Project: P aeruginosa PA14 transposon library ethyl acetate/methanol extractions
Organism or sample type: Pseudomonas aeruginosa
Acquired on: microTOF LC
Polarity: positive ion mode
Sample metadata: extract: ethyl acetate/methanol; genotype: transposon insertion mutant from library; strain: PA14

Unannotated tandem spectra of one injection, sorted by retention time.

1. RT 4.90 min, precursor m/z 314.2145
146.0621	14
159.0694	41
160.0730	6
162.0578	10
172.0779	22
173.0805	6
175.0644	32
176.0688	6
184.0766	13
185.0806	9
186.0932	10
188.0712	11
189.0720	6
198.0946	10
199.0919	7
212.1084	6
312.2341	20
314.2152	100

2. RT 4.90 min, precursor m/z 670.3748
129.0518	19
153.1250	27
171.1367	30
211.1310	27
245.0400	24
257.1051	14
287.1231	14
315.1036	100
333.1174	16
349.1596	18
381.2662	92
391.1679	22
409.1778	14
415.2397	19
503.2485	43
527.3194	33
537.2159	13
561.2913	18

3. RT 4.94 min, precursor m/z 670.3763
129.0514	30
153.1314	33
159.2053	20
170.9972	20
171.1347	55
172.1294	19
189.1503	31
211.1331	29
263.0353	22
293.1156	21
315.1030	46
355.1271	20
357.1927	35
381.2599	100
409.1664	26
527.3270	24
537.2021	19
544.2573	19

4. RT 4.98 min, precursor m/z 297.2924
145.0546	5
158.0653	8
159.0688	100
160.0780	8
168.0771	6
170.0649	6
172.0762	53
173.0808	6
176.0724	4
183.0790	4
184.0765	99
185.0836	74
186.0918	14
187.0958	4
198.0948	19
199.0960	6
201.1157	4
205.8894	4

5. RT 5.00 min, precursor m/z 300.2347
120.0492	1
159.0688	25
160.0730	2
168.0798	2
169.0815	1
172.0764	16
173.0797	4
175.0620	1
184.0747	20
185.0818	12
186.0900	4
187.0947	1
198.0926	3
199.0968	1
200.1031	1
298.2174	40
300.2335	100

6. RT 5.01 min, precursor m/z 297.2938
145.0534	4
158.0613	5
159.0686	60
160.0690	3
168.0779	6
170.0600	3
172.0760	65
173.0770	6
182.0988	3
183.0661	5
184.0760	100
185.0827	65
186.0933	17
198.0916	8
200.1065	3
212.1090	3
214.1189	3
234.2902	3

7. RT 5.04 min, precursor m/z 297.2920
120.0535	7
159.0672	100
168.0813	18
172.0732	46
173.0755	6
174.0611	10
184.0753	59
185.0788	79
186.0917	20
198.1057	8
199.0925	7
241.1496	11
244.1382	14
245.1052	9
249.0025	7
250.2210	10
275.0681	12

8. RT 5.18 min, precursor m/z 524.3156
83.0877	16
129.0592	12
135.1170	12
153.1241	25
171.1396	12
182.9997	14
202.1121	14
211.1314	89
212.0359	14
245.1166	15
269.0979	20
275.0381	12
288.1183	19
350.1611	14
357.1837	47
381.2626	100
383.0938	15
387.1592	13

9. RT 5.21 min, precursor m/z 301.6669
121.0484	13
146.0658	10
159.0676	100
167.0037	14
173.0793	17
175.0726	25
176.0691	10
187.0876	11
189.0807	12
203.1008	16
220.0739	10
227.0981	12
249.1042	15
258.1383	14
281.2565	9
286.2061	20
299.2200	11

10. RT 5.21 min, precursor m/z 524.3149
135.1143	15
159.0048	22
167.1520	14
181.0602	18
187.0614	15
200.0330	17
203.0237	14
209.0851	15
211.1322	36
240.1224	16
253.1547	14
257.1152	18
281.0702	14
331.1346	15
357.1885	39
358.1718	16
381.2589	100
415.2575	18

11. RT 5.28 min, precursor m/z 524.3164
85.0292	15
135.1218	14
153.1292	37
171.1394	27
203.0246	13
211.1321	77
227.0900	13
245.1050	24
263.0520	13
263.1190	17
305.1267	19
329.1313	13
331.1443	15
335.1398	12
357.1862	70
381.2607	100
415.2454	13
433.2466	14

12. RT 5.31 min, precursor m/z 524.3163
74.0190	11
79.0534	12
135.1239	10
153.1300	27
159.0028	13
177.0003	10
187.0567	10
211.1308	50
219.0302	10
263.1104	10
306.1344	19
313.1249	10
357.1868	65
358.1849	24
381.2596	100
382.2616	19
409.1654	10
433.2450	15

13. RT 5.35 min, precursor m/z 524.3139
135.1182	41
153.1361	20
154.1316	43
165.1225	20
169.0525	22
171.1307	39
193.0539	19
203.0368	19
211.1308	80
225.2189	20
252.1512	25
263.1160	20
305.1257	21
315.2008	18
357.1902	53
381.2570	100
409.1783	20
480.0962	19

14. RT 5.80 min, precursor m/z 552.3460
85.0316	8
125.0855	9
135.1212	9
169.0459	24
181.1505	10
191.0223	11
199.1646	10
203.0913	10
211.1311	39
221.0391	10
239.1641	12
263.0404	13
299.8657	8
357.1898	35
385.2239	11
409.2922	100
410.2979	8
443.2731	17

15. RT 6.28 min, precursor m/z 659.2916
149.1245	13
219.1671	10
267.1249	12
659.2924	100

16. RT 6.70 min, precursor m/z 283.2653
73.0244	13
120.0613	12
146.0576	39
147.0686	11
159.0607	11
175.0652	24
184.0687	6
186.0532	100
188.0736	11
200.0734	12
227.0975	12
234.1150	14

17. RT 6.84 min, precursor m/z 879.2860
116.0543	4
118.0513	3
128.1387	4
172.1131	35
174.1201	2
286.0383	12
288.0339	4
316.1856	4
397.2686	2
398.1457	3
471.1031	100
471.3092	2
472.1036	26
473.1028	52
474.1093	16
475.0884	5
504.3893	2
682.0488	4

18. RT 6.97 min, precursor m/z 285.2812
146.0599	22
147.0680	8
158.0658	8
159.0639	8
160.0778	5
174.0576	6
175.0631	100
176.0721	5
186.0566	86
187.0592	10
188.0691	15
197.0780	5
200.0771	6
201.0768	9
202.0846	9
213.1136	7
214.0896	10
218.0833	5

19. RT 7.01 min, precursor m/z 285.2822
89.0350	6
118.0586	5
133.0502	5
146.0589	11
147.0746	14
148.0755	7
174.0529	5
175.0636	100
176.0703	16
183.0726	5
184.0814	9
186.0564	67
187.0585	16
188.0707	15
189.0774	14
200.0730	5
202.0898	11
203.1139	6

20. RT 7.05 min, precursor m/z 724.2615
279.1133	5
331.0581	4
335.0364	5
359.0478	11
361.0555	5
399.0770	5
415.1091	7
417.1078	9
433.1065	6
627.1816	6
629.1793	5
667.2030	15
668.2117	6
669.2083	6
683.2336	100
684.2380	27
685.2314	52
686.2374	12

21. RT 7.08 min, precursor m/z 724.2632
223.0529	5
241.2071	4
279.1084	3
286.1762	5
333.0200	6
359.0465	10
399.0798	5
415.1148	4
435.1041	3
627.1642	5
667.1973	13
668.2054	5
669.1973	4
683.2324	100
684.2321	38
685.2352	52
686.2274	11
687.2079	4

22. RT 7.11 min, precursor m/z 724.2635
241.1893	4
333.0331	7
359.0476	3
360.0579	3
399.0788	4
415.1079	5
417.0986	4
433.1318	4
493.1487	4
627.1635	5
667.1940	11
668.1962	4
669.1962	6
683.2317	100
684.2380	28
685.2318	52
686.2352	8
701.2432	3

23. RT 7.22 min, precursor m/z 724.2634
241.1895	5
279.1158	6
286.1728	6
333.0248	8
359.0443	5
361.0500	12
385.2475	8
399.0839	9
415.1126	18
433.1204	6
549.8477	5
667.2020	13
683.2327	100
684.2367	38
685.2358	28
685.4393	18
686.2398	13
686.4244	6

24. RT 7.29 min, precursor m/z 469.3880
116.0556	4
172.1160	18
243.2143	6
286.0448	5
340.2959	5
401.2953	7
467.3637	11
469.3882	100

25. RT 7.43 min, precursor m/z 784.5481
122.0988	100
123.0957	21
124.0884	11
129.1019	3
133.0864	3
283.2685	4
301.2130	3
439.2036	7
495.2770	5
496.2666	9
538.4132	4
551.3388	4
607.3914	11
663.4493	10
766.5135	4
780.5715	4

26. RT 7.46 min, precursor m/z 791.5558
124.0901	10
127.0757	15
129.1058	100
130.1601	91
131.1605	8
198.9712	16
312.3232	7
393.7344	6
439.2468	6
479.1212	5
495.2619	8
552.3500	5
553.3541	5
607.3920	9
608.3978	14
664.4835	9
685.4366	6
699.2564	6

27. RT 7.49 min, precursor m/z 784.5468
122.0993	100
123.0979	15
124.0896	15
127.0683	3
251.1307	3
350.2684	3
439.2193	4
495.2682	10
496.2894	5
497.2878	3
551.3176	7
591.5198	3
607.4034	10
656.3957	3
663.4589	11
685.4521	5
719.6962	5
723.4973	3

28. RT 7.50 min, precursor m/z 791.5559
123.0990	11
124.0828	8
127.1258	6
129.0040	3
129.1034	100
130.1603	100
131.1676	4
188.0044	4
413.1934	4
439.2326	5
440.2217	5
495.2714	4
608.3810	4
664.4303	5
685.4688	5
789.5593	4

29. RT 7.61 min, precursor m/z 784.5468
122.0988	100
123.0995	21
124.0861	18
138.0587	7
162.1380	6
260.1690	6
309.1301	6
334.2072	7
439.2038	8
495.2819	6
496.2624	9
501.3018	7
607.3870	12
608.4095	13
663.4549	8
664.4681	6
686.4504	6
710.3694	8

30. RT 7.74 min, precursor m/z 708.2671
317.0362	10
333.0578	11
335.0594	5
361.0526	4
383.0839	14
399.0864	7
433.1210	8
463.0549	4
651.2009	8
653.2067	9
667.2379	100
668.2415	30
669.2339	39
670.2358	11
671.2283	6
685.2440	10
686.2570	5
687.2495	4

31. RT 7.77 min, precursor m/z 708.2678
223.0432	7
260.1592	4
265.0906	5
299.0242	11
361.0531	4
383.0776	8
417.1157	7
433.1145	8
495.2661	7
651.2137	9
652.2083	8
653.2023	7
667.2358	100
668.2381	30
669.2286	33
670.2392	13
685.2493	7
686.2388	5

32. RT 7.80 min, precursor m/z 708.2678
315.0455	16
319.0370	13
333.0394	11
335.0565	17
348.1586	12
383.0962	24
415.1114	21
433.1266	16
439.2041	10
461.0464	18
495.2835	16
651.2032	24
653.1981	25
667.2358	100
667.7462	14
668.2462	42
669.2313	62
708.2649	14
